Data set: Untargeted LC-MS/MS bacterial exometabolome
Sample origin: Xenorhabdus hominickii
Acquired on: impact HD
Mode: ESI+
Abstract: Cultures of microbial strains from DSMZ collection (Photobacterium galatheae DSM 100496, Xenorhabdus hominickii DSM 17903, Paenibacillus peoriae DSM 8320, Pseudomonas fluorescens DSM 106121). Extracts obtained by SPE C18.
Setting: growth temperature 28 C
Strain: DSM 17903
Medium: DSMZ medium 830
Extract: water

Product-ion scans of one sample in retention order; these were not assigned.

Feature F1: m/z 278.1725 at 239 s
91.008 ... 52; 105.027 ... 51; 117.030 ... 69; 155.052 ... 40; 179.056 ... 39;
191.058 ... 100; 204.067 ... 34; 205.075 ... 60; 218.085 ... 72; 233.110 ... 82

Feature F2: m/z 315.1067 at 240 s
98.931 ... 18; 104.992 ... 31; 116.947 ... 16; 134.958 ... 13; 149.025 ... 100;
150.031 ... 9; 152.974 ... 12; 176.957 ... 8; 194.974 ... 26; 212.985 ... 12

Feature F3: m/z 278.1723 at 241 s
91.008 ... 45; 105.028 ... 60; 117.030 ... 72; 155.053 ... 38; 179.056 ... 42;
191.058 ... 100; 205.074 ... 62; 218.085 ... 73; 233.110 ... 88; 278.173 ... 39

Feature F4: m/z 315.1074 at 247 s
98.932 ... 15; 104.992 ... 42; 110.029 ... 11; 116.945 ... 9; 134.960 ... 16;
149.026 ... 100; 152.974 ... 8; 194.975 ... 8; 212.986 ... 9; 292.970 ... 6

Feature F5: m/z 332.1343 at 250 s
98.931 ... 6; 104.991 ... 27; 149.026 ... 100; 150.029 ... 10; 194.974 ... 5

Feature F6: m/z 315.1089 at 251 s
98.932 ... 28; 104.991 ... 29; 116.945 ... 14; 134.958 ... 16; 149.026 ... 100;
150.030 ... 17; 152.976 ... 10; 176.959 ... 6; 194.973 ... 19; 212.984 ... 19

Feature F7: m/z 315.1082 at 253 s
98.932 ... 16; 104.991 ... 35; 110.029 ... 8; 116.944 ... 12; 134.961 ... 11;
149.026 ... 100; 176.959 ... 11; 194.972 ... 10; 212.984 ... 12; 292.967 ... 9

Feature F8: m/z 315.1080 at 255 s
98.932 ... 13; 104.991 ... 37; 110.030 ... 11; 116.946 ... 8; 134.959 ... 13;
149.027 ... 100; 150.031 ... 13; 156.044 ... 10; 194.972 ... 15; 215.956 ... 9

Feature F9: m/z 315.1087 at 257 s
98.932 ... 5; 104.992 ... 25; 116.946 ... 9; 134.960 ... 9; 149.025 ... 100;
150.031 ... 6; 156.044 ... 7; 176.962 ... 8; 194.974 ... 17; 212.990 ... 8

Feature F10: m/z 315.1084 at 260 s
98.931 ... 6; 104.991 ... 41; 105.995 ... 10; 110.031 ... 5; 116.949 ... 7;
149.026 ... 100; 150.029 ... 11; 194.971 ... 12; 212.985 ... 6; 292.970 ... 5

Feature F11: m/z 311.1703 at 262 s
111.003 ... 20; 116.946 ... 4; 135.004 ... 8; 149.025 ... 7; 153.020 ... 15;
181.094 ... 9; 191.079 ... 22; 209.092 ... 100; 210.094 ... 14; 237.089 ... 23

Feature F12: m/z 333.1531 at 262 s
98.932 ... 5; 104.991 ... 39; 149.025 ... 100; 150.029 ... 11; 194.974 ... 4;
292.967 ... 6; 333.155 ... 10

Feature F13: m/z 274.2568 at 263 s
88.030 ... 5; 106.045 ... 10; 134.958 ... 5; 150.937 ... 3; 152.971 ... 4;
212.983 ... 5; 230.228 ... 4; 233.119 ... 3; 256.244 ... 12; 274.257 ... 100

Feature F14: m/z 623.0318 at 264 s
393.962 ... 15; 413.969 ... 11; 415.963 ... 15; 455.980 ... 15; 475.987 ... 17;
477.984 ... 36; 540.003 ... 92; 541.006 ... 12; 558.015 ... 31; 623.031 ... 100

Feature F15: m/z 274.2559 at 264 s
88.028 ... 3; 95.040 ... 3; 97.948 ... 4; 98.931 ... 5; 106.045 ... 11;
131.048 ... 3; 134.961 ... 5; 230.227 ... 4; 256.244 ... 7; 274.257 ... 100

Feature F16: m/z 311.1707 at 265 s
110.032 ... 14; 111.002 ... 22; 152.912 ... 9; 153.023 ... 17; 188.936 ... 10;
191.079 ... 14; 209.092 ... 100; 210.097 ... 18; 237.090 ... 18; 255.098 ... 9

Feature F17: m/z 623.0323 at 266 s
393.960 ... 17; 413.967 ... 11; 415.965 ... 14; 455.978 ... 13; 475.988 ... 19;
477.983 ... 30; 540.003 ... 87; 541.005 ... 10; 558.013 ... 30; 623.031 ... 100

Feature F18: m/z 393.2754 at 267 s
209.103 ... 4; 292.186 ... 10; 293.171 ... 7; 302.170 ... 12; 376.250 ... 100;
377.252 ... 25

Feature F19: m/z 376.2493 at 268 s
208.119 ... 6; 209.104 ... 17; 218.105 ... 10; 274.173 ... 4; 275.157 ... 12;
292.185 ... 36; 293.171 ... 18; 302.171 ... 32; 303.173 ... 5; 376.250 ... 100

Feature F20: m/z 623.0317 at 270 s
393.961 ... 12; 413.968 ... 11; 415.963 ... 8; 455.982 ... 12; 475.988 ... 17;
477.984 ... 28; 540.003 ... 77; 541.007 ... 10; 558.015 ... 30; 623.033 ... 100

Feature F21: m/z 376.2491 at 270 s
208.120 ... 5; 209.105 ... 16; 218.105 ... 7; 275.158 ... 10; 292.184 ... 26;
293.172 ... 13; 294.176 ... 4; 302.171 ... 26; 303.177 ... 3; 376.249 ... 100

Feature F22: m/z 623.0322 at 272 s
393.962 ... 17; 413.968 ... 9; 415.962 ... 12; 455.981 ... 14; 475.989 ... 15;
477.983 ... 30; 540.003 ... 79; 541.006 ... 12; 558.015 ... 33; 623.032 ... 100

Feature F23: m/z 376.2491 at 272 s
116.944 ... 8; 209.103 ... 17; 218.104 ... 11; 275.161 ... 8; 292.185 ... 28;
292.973 ... 13; 293.170 ... 14; 302.169 ... 34; 358.233 ... 8; 376.249 ... 100

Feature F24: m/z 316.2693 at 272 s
95.039 ... 7; 98.934 ... 10; 104.991 ... 29; 109.060 ... 11; 137.097 ... 6;
149.025 ... 100; 150.028 ... 13; 169.128 ... 6; 176.963 ... 7; 292.970 ... 9

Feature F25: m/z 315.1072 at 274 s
95.042 ... 8; 98.930 ... 11; 104.991 ... 33; 109.061 ... 8; 116.946 ... 8;
149.025 ... 100; 150.030 ... 14; 161.112 ... 6; 176.961 ... 6; 212.988 ... 7

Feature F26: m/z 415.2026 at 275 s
91.009 ... 8; 107.043 ... 10; 119.046 ... 100; 120.048 ... 8; 135.043 ... 18;
176.037 ... 9; 215.159 ... 6; 354.226 ... 5; 413.265 ... 5

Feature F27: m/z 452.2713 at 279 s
95.040 ... 5; 121.064 ... 11; 123.081 ... 9; 149.100 ... 9; 219.188 ... 9;
237.197 ... 5; 280.246 ... 7; 311.243 ... 100; 312.247 ... 29; 313.250 ... 5

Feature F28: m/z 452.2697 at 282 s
237.196 ... 6; 280.246 ... 15; 311.243 ... 100; 312.247 ... 24

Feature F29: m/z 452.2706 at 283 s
121.060 ... 5; 123.077 ... 5; 135.081 ... 4; 237.198 ... 4; 280.246 ... 12;
281.247 ... 5; 311.243 ... 100; 312.247 ... 21

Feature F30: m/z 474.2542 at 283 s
120.927 ... 11; 194.977 ... 13; 307.091 ... 17; 311.241 ... 54; 312.248 ... 6;
351.242 ... 9; 363.163 ... 8; 413.197 ... 13; 431.210 ... 100; 432.215 ... 22

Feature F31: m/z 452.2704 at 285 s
83.038 ... 6; 109.061 ... 6; 121.060 ... 10; 123.078 ... 5; 140.033 ... 5;
172.992 ... 6; 280.251 ... 11; 301.123 ... 5; 311.243 ... 100; 312.243 ... 14

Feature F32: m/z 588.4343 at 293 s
109.023 ... 5; 126.089 ... 18; 222.945 ... 7; 336.312 ... 22; 340.931 ... 6;
407.391 ... 100; 408.394 ... 27; 409.394 ... 5; 558.014 ... 11

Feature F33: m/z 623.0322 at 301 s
393.960 ... 19; 413.967 ... 13; 415.966 ... 10; 455.981 ... 15; 475.989 ... 13;
477.983 ... 33; 540.004 ... 81; 541.006 ... 12; 558.014 ... 29; 623.032 ... 100

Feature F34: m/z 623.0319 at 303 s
393.962 ... 15; 413.970 ... 12; 415.965 ... 11; 455.982 ... 14; 475.986 ... 15;
477.984 ... 33; 540.003 ... 81; 541.008 ... 11; 558.016 ... 32; 623.033 ... 100

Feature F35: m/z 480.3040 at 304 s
95.041 ... 5; 154.978 ... 5; 265.233 ... 4; 308.280 ... 17; 309.282 ... 6;
339.276 ... 100; 340.280 ... 30

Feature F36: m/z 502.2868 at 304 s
120.926 ... 5; 194.975 ... 14; 339.277 ... 28; 340.280 ... 6; 379.273 ... 4;
441.233 ... 13; 459.242 ... 100; 460.245 ... 31; 502.289 ... 9

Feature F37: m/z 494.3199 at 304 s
95.041 ... 6; 111.074 ... 6; 149.099 ... 7; 153.061 ... 5; 251.020 ... 7;
307.099 ... 5; 339.278 ... 100; 340.279 ... 19; 341.294 ... 5; 363.161 ... 19

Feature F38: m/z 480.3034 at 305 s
97.056 ... 9; 98.941 ... 6; 109.060 ... 6; 149.100 ... 5; 172.989 ... 5;
308.279 ... 25; 309.284 ... 6; 339.277 ... 100; 340.279 ... 26; 341.284 ... 5

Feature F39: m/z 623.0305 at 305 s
351.947 ... 9; 393.961 ... 18; 415.966 ... 13; 455.980 ... 12; 475.990 ... 18;
477.983 ... 30; 540.004 ... 80; 541.006 ... 10; 558.015 ... 23; 623.031 ... 100

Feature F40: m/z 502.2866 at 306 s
132.954 ... 5; 186.967 ... 6; 194.975 ... 6; 339.278 ... 22; 340.279 ... 6;
379.284 ... 6; 441.229 ... 11; 459.242 ... 100; 460.246 ... 24; 502.284 ... 9

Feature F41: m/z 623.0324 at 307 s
331.939 ... 9; 393.960 ... 12; 413.968 ... 11; 415.965 ... 14; 455.979 ... 13;
475.988 ... 16; 477.984 ... 26; 540.003 ... 72; 558.014 ... 22; 623.032 ... 100

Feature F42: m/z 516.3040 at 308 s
104.950 ... 6; 120.926 ... 6; 128.916 ... 5; 186.967 ... 8; 194.977 ... 16;
339.278 ... 20; 340.278 ... 4; 441.235 ... 11; 459.243 ... 100; 460.247 ... 23

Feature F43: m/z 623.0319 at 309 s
393.959 ... 12; 413.968 ... 15; 415.963 ... 13; 455.983 ... 13; 475.987 ... 18;
477.983 ... 34; 540.004 ... 84; 541.006 ... 13; 558.017 ... 25; 623.032 ... 100

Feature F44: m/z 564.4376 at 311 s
150.057 ... 6; 168.071 ... 9; 212.064 ... 8; 283.147 ... 7; 336.313 ... 27;
337.087 ... 6; 407.392 ... 12; 520.440 ... 16; 521.454 ... 10; 564.435 ... 100

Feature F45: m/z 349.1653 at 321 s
104.949 ... 100; 105.956 ... 6; 123.041 ... 5; 184.856 ... 8; 186.967 ... 27;
349.162 ... 14

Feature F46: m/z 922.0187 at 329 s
104.950 ... 5; 348.988 ... 10; 441.234 ... 15; 459.242 ... 7; 484.283 ... 6;
539.215 ... 6; 877.517 ... 5; 922.019 ... 100

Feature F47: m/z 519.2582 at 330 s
104.948 ... 1; 107.044 ... 1; 128.915 ... 1; 186.970 ... 3; 204.915 ... 1;
214.939 ... 1; 479.316 ... 1; 517.370 ... 12; 517.481 ... 1; 519.258 ... 100

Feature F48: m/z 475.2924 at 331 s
132.951 ... 4; 228.963 ... 4; 251.027 ... 89; 252.027 ... 10; 307.095 ... 85;
308.100 ... 20; 363.161 ... 100; 364.165 ... 22; 419.229 ... 6; 473.339 ... 61

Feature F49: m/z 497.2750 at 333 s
104.948 ... 8; 186.963 ... 5; 189.941 ... 4; 338.097 ... 4; 441.204 ... 23;
442.223 ... 5; 497.274 ... 100

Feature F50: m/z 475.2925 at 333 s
251.027 ... 100; 252.031 ... 13; 307.094 ... 98; 308.097 ... 21; 363.162 ... 97;
364.163 ... 23; 419.231 ... 6; 473.289 ... 4; 473.340 ... 27

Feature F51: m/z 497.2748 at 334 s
162.018 ... 2; 186.970 ... 3; 254.966 ... 3; 337.093 ... 4; 365.166 ... 4;
441.212 ... 20; 442.216 ... 6; 497.274 ... 100

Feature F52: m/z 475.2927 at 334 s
251.027 ... 78; 252.032 ... 13; 307.094 ... 100; 308.098 ... 19; 363.161 ... 94;
364.161 ... 12; 419.231 ... 6; 473.339 ... 16

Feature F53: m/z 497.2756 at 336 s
104.949 ... 3; 134.965 ... 1; 186.968 ... 3; 309.106 ... 3; 365.170 ... 3;
385.150 ... 2; 386.151 ... 3; 441.211 ... 25; 442.215 ... 10; 497.275 ... 100

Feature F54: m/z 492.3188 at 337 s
104.952 ... 8; 251.026 ... 35; 307.095 ... 55; 308.097 ... 10; 363.161 ... 100;
364.163 ... 24; 419.226 ... 20; 420.229 ... 9; 441.211 ... 5; 475.297 ... 6

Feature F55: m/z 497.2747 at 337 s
104.948 ... 3; 123.004 ... 2; 128.914 ... 2; 186.965 ... 4; 309.104 ... 2;
385.140 ... 2; 441.212 ... 27; 442.211 ... 10; 497.274 ... 100

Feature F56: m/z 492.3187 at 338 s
104.949 ... 12; 160.989 ... 5; 186.967 ... 7; 251.025 ... 17; 307.094 ... 52;
308.101 ... 6; 363.161 ... 100; 364.165 ... 28; 419.224 ... 23; 420.229 ... 6

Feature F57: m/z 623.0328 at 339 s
393.962 ... 19; 413.967 ... 15; 415.965 ... 12; 455.979 ... 14; 475.988 ... 21;
477.985 ... 31; 540.004 ... 96; 541.008 ... 9; 558.014 ... 32; 623.033 ... 100

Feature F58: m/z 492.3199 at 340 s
104.949 ... 10; 186.964 ... 9; 251.026 ... 45; 307.094 ... 70; 308.099 ... 8;
363.161 ... 100; 364.164 ... 18; 419.225 ... 27; 441.213 ... 11; 475.304 ... 11

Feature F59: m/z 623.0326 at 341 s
393.961 ... 14; 413.967 ... 11; 415.964 ... 11; 455.980 ... 11; 475.989 ... 15;
477.983 ... 31; 540.003 ... 74; 541.007 ... 6; 558.013 ... 27; 623.031 ... 100

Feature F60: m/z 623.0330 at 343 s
393.961 ... 11; 413.966 ... 8; 415.965 ... 6; 455.983 ... 11; 475.989 ... 14;
477.985 ... 27; 540.003 ... 71; 541.006 ... 7; 558.013 ... 29; 623.032 ... 100

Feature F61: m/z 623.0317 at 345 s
393.958 ... 12; 413.968 ... 7; 415.964 ... 9; 455.982 ... 14; 475.989 ... 13;
477.982 ... 33; 540.004 ... 81; 541.007 ... 11; 558.015 ... 21; 623.032 ... 100

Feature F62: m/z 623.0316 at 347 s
393.961 ... 11; 413.970 ... 8; 415.963 ... 7; 455.981 ... 13; 475.987 ... 14;
477.983 ... 25; 540.003 ... 77; 541.006 ... 6; 558.013 ... 28; 623.031 ... 100

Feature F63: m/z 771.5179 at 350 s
176.967 ... 5; 194.975 ... 100; 523.471 ... 5; 575.501 ... 8; 577.523 ... 20;
579.517 ... 5; 603.537 ... 6; 768.520 ... 12; 769.522 ... 5; 771.510 ... 13

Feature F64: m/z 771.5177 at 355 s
194.976 ... 100; 577.521 ... 7; 578.517 ... 6; 603.534 ... 11; 768.484 ... 5;
771.515 ... 18

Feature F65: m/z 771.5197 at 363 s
194.976 ... 100; 195.981 ... 5; 575.502 ... 5; 577.521 ... 13; 578.513 ... 7;
599.497 ... 4; 603.537 ... 4; 769.490 ... 4; 771.521 ... 13

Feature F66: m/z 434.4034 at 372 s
99.048 ... 4; 104.950 ... 11; 170.132 ... 2; 184.861 ... 2; 185.859 ... 1;
186.967 ... 3; 268.976 ... 2; 336.315 ... 6; 337.317 ... 2; 434.403 ... 100

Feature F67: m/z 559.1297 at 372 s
184.861 ... 9; 223.039 ... 12; 225.034 ... 9; 228.961 ... 11; 285.994 ... 12;
301.043 ... 12; 301.193 ... 10; 357.055 ... 12; 358.057 ... 9; 559.129 ... 100

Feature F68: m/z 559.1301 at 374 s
184.861 ... 20; 225.038 ... 13; 226.024 ... 11; 228.962 ... 15; 299.045 ... 13;
301.045 ... 13; 301.193 ... 27; 357.054 ... 14; 501.387 ... 11; 559.128 ... 100

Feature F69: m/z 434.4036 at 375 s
99.047 ... 4; 104.950 ... 14; 126.090 ... 1; 170.133 ... 3; 184.858 ... 4;
186.968 ... 8; 268.977 ... 2; 336.314 ... 7; 337.319 ... 2; 434.405 ... 100

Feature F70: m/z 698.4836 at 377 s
109.059 ... 1; 120.925 ... 2; 522.446 ... 34; 523.455 ... 13; 524.456 ... 4;
545.451 ... 1; 698.484 ... 100

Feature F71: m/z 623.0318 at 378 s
393.961 ... 17; 413.969 ... 9; 415.968 ... 7; 455.978 ... 14; 475.990 ... 15;
477.982 ... 34; 540.003 ... 77; 541.010 ... 8; 558.014 ... 18; 623.031 ... 100

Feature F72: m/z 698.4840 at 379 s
163.978 ... 4; 282.264 ... 2; 490.451 ... 3; 508.466 ... 14; 522.447 ... 43;
523.454 ... 19; 524.460 ... 5; 526.478 ... 4; 643.431 ... 4; 698.484 ... 100

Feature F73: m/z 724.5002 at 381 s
120.927 ... 4; 163.977 ... 5; 548.464 ... 28; 549.464 ... 12; 563.499 ... 3;
585.483 ... 4; 685.438 ... 12; 721.463 ... 5; 722.467 ... 4; 724.499 ... 100

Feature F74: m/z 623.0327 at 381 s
351.945 ... 8; 393.960 ... 15; 413.969 ... 8; 415.965 ... 7; 455.981 ... 13;
475.990 ... 15; 477.984 ... 26; 540.003 ... 78; 558.015 ... 21; 623.033 ... 100

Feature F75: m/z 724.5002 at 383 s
120.926 ... 3; 163.977 ... 5; 548.464 ... 35; 549.467 ... 13; 563.504 ... 6;
585.484 ... 3; 685.436 ... 9; 686.441 ... 5; 722.482 ... 3; 724.502 ... 100

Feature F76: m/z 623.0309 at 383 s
393.961 ... 10; 413.966 ... 8; 415.966 ... 11; 455.984 ... 10; 475.988 ... 14;
477.986 ... 25; 540.005 ... 75; 541.008 ... 10; 558.018 ... 26; 623.032 ... 100

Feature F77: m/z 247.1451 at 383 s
82.896 ... 7; 83.010 ... 6; 107.018 ... 11; 124.048 ... 100; 125.050 ... 6;
148.052 ... 23; 165.083 ... 11; 166.978 ... 5

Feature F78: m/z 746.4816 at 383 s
184.860 ... 4; 194.976 ... 31; 265.233 ... 6; 575.503 ... 7; 577.517 ... 31;
578.520 ... 10; 603.534 ... 47; 604.541 ... 26; 744.536 ... 6; 746.483 ... 100

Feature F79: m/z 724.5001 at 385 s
163.978 ... 11; 534.485 ... 8; 548.463 ... 34; 549.468 ... 12; 563.503 ... 8;
585.486 ... 7; 683.461 ... 4; 685.439 ... 16; 686.432 ... 6; 724.500 ... 100

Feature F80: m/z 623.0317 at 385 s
393.959 ... 17; 413.966 ... 7; 415.963 ... 7; 455.978 ... 9; 475.990 ... 21;
477.982 ... 26; 540.004 ... 75; 541.005 ... 7; 558.014 ... 25; 623.033 ... 100

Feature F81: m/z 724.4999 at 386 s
163.978 ... 17; 310.295 ... 11; 534.486 ... 44; 535.490 ... 8; 548.463 ... 30;
549.467 ... 11; 552.495 ... 9; 685.437 ... 21; 686.445 ... 12; 724.501 ... 100

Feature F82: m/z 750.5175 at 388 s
163.976 ... 3; 574.480 ... 29; 575.484 ... 12; 576.492 ... 3; 577.518 ... 4;
578.517 ... 2; 747.489 ... 2; 748.492 ... 3; 750.516 ... 100

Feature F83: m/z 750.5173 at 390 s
120.927 ... 4; 163.977 ... 5; 574.480 ... 27; 575.485 ... 9; 576.494 ... 3;
577.517 ... 13; 578.522 ... 8; 747.484 ... 4; 748.493 ... 9; 750.518 ... 100

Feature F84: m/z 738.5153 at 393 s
120.927 ... 13; 163.977 ... 43; 562.478 ... 28; 563.486 ... 12; 577.515 ... 19;
578.522 ... 10; 599.497 ... 14; 697.482 ... 15; 736.494 ... 29; 738.518 ... 100

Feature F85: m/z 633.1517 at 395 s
223.039 ... 14; 225.035 ... 11; 284.989 ... 10; 300.050 ... 8; 301.044 ... 10;
355.060 ... 10; 356.061 ... 10; 357.059 ... 25; 359.016 ... 8; 633.151 ... 100

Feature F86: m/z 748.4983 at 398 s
160.950 ... 1; 460.294 ... 1; 576.495 ... 15; 577.505 ... 3; 592.485 ... 1;
604.541 ... 1; 686.506 ... 1; 730.488 ... 4; 731.495 ... 2; 748.499 ... 100

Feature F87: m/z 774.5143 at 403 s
160.948 ... 1; 194.975 ... 3; 220.980 ... 1; 598.477 ... 1; 602.510 ... 5;
603.519 ... 2; 756.508 ... 3; 757.504 ... 2; 772.520 ... 1; 774.514 ... 100

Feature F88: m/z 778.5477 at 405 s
602.510 ... 24; 603.516 ... 9; 604.519 ... 2; 644.524 ... 1; 757.511 ... 1;
774.518 ... 4; 775.516 ... 21; 776.520 ... 6; 778.549 ... 100

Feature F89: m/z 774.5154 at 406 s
194.976 ... 6; 602.511 ... 30; 603.515 ... 7; 756.504 ... 4; 757.504 ... 2;
774.514 ... 100

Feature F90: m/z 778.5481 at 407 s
602.510 ... 24; 603.516 ... 8; 774.518 ... 8; 775.518 ... 48; 776.521 ... 16;
778.548 ... 100

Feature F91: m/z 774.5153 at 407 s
160.952 ... 1; 194.976 ... 7; 220.977 ... 1; 576.490 ... 1; 602.512 ... 13;
603.516 ... 3; 756.503 ... 3; 757.504 ... 2; 771.513 ... 1; 774.514 ... 100

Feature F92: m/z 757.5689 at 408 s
292.284 ... 12; 310.295 ... 21; 544.507 ... 8; 562.517 ... 100; 563.521 ... 30;
578.500 ... 11; 580.529 ... 25; 581.534 ... 9; 754.540 ... 53; 755.540 ... 14

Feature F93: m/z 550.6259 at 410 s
184.860 ... 3; 266.870 ... 1; 298.326 ... 3; 346.774 ... 1; 371.153 ... 1;
377.172 ... 1; 489.317 ... 1; 511.290 ... 1; 547.405 ... 1; 550.627 ... 100

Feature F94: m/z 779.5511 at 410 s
198.949 ... 3; 602.511 ... 52; 603.517 ... 30; 605.527 ... 3; 757.504 ... 3;
775.511 ... 10; 776.523 ... 34; 777.335 ... 3; 777.529 ... 16; 779.552 ... 100

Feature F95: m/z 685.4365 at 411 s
228.208 ... 3; 266.267 ... 2; 284.278 ... 3; 302.292 ... 1; 421.119 ... 1;
494.490 ... 11; 495.488 ... 3; 512.500 ... 4; 519.257 ... 2; 685.438 ... 100

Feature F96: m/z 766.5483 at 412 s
194.976 ... 1; 590.511 ... 25; 591.514 ... 10; 592.516 ... 3; 766.548 ... 100

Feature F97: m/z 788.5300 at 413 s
160.950 ... 1; 194.976 ... 1; 198.946 ... 1; 220.977 ... 1; 700.429 ... 1;
732.505 ... 3; 733.508 ... 1; 770.522 ... 4; 771.517 ... 2; 788.531 ... 100

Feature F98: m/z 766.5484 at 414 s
590.512 ... 24; 591.514 ... 10; 592.513 ... 2; 766.548 ... 100

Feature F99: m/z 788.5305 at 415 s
160.948 ... 1; 613.502 ... 1; 732.505 ... 2; 733.499 ... 1; 770.521 ... 4;
771.523 ... 2; 772.528 ... 1; 788.531 ... 100

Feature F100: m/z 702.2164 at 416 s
223.040 ... 47; 284.992 ... 36; 299.046 ... 57; 355.058 ... 100; 356.060 ... 34;
357.058 ... 18; 359.017 ... 59; 360.016 ... 18; 371.091 ... 26; 429.081 ... 28

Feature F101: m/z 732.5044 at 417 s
536.502 ... 11; 537.501 ... 4; 538.520 ... 6; 554.518 ... 4; 560.501 ... 70;
561.504 ... 16; 672.471 ... 4; 714.498 ... 4; 732.504 ... 100

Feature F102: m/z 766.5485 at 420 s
324.311 ... 4; 558.523 ... 2; 576.533 ... 15; 577.540 ... 3; 590.511 ... 27;
591.516 ... 11; 594.548 ... 3; 678.450 ... 2; 763.552 ... 4; 766.548 ... 100

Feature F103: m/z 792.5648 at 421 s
198.949 ... 3; 616.527 ... 22; 617.533 ... 8; 618.536 ... 3; 732.504 ... 10;
771.519 ... 4; 788.527 ... 11; 789.534 ... 52; 790.537 ... 14; 792.563 ... 100

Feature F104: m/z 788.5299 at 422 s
160.951 ... 2; 616.526 ... 5; 617.532 ... 2; 732.507 ... 3; 770.519 ... 3;
771.518 ... 1; 784.532 ... 3; 785.539 ... 15; 786.543 ... 5; 788.531 ... 100

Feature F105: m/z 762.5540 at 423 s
564.533 ... 17; 565.537 ... 44; 566.540 ... 14; 586.516 ... 30; 587.525 ... 13;
590.511 ... 67; 591.516 ... 16; 759.520 ... 46; 760.519 ... 17; 762.552 ... 100

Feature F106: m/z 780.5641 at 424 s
116.103 ... 1; 184.861 ... 1; 604.527 ... 23; 605.531 ... 10; 606.533 ... 3;
693.464 ... 1; 777.528 ... 1; 778.542 ... 3; 780.564 ... 100

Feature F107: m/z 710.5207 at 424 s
163.975 ... 10; 310.296 ... 7; 328.311 ... 6; 520.505 ... 38; 534.482 ... 39;
535.485 ... 13; 538.512 ... 12; 571.465 ... 5; 607.389 ... 6; 710.520 ... 100

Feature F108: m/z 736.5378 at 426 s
120.927 ... 3; 163.977 ... 9; 546.525 ... 5; 560.499 ... 34; 561.502 ... 9;
597.487 ... 4; 599.501 ... 5; 733.509 ... 16; 734.497 ... 4; 736.537 ... 100

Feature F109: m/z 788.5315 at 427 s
194.981 ... 5; 616.527 ... 9; 617.528 ... 4; 701.433 ... 3; 732.505 ... 4;
770.519 ... 3; 784.544 ... 3; 785.539 ... 10; 786.552 ... 5; 788.530 ... 100

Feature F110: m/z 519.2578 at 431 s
184.862 ... 2; 235.106 ... 1; 242.829 ... 2; 261.126 ... 1; 293.123 ... 1;
461.334 ... 2; 516.444 ... 1; 517.376 ... 4; 517.451 ... 2; 519.257 ... 100

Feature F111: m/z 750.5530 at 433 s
574.516 ... 32; 575.518 ... 13; 576.522 ... 3; 750.553 ... 100

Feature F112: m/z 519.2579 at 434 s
193.056 ... 3; 385.180 ... 2; 446.398 ... 3; 457.370 ... 2; 516.449 ... 2;
517.279 ... 2; 517.384 ... 6; 517.468 ... 2; 519.258 ... 100

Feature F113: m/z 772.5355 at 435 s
223.041 ... 2; 284.991 ... 1; 299.045 ... 4; 355.057 ... 7; 359.017 ... 2;
371.094 ... 2; 600.532 ... 2; 754.522 ... 4; 755.527 ... 1; 772.536 ... 100

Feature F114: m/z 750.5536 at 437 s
324.313 ... 2; 560.538 ... 6; 574.517 ... 34; 575.519 ... 14; 576.519 ... 3;
750.554 ... 100

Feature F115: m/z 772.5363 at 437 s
194.976 ... 2; 223.043 ... 2; 299.045 ... 2; 355.058 ... 6; 371.093 ... 2;
578.550 ... 2; 600.534 ... 14; 601.537 ... 3; 754.528 ... 3; 772.537 ... 100

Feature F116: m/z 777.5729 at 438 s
223.042 ... 7; 299.046 ... 9; 355.059 ... 16; 359.019 ... 6; 600.533 ... 58;
601.536 ... 21; 773.538 ... 6; 774.541 ... 25; 775.548 ... 6; 777.572 ... 100

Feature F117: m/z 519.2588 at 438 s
123.079 ... 3; 193.093 ... 1; 517.298 ... 2; 517.374 ... 4; 517.463 ... 2;
519.258 ... 100

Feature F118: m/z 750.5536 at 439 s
306.301 ... 2; 324.311 ... 3; 342.323 ... 2; 560.540 ... 8; 561.544 ... 2;
574.515 ... 34; 575.520 ... 13; 576.518 ... 2; 578.549 ... 2; 750.554 ... 100
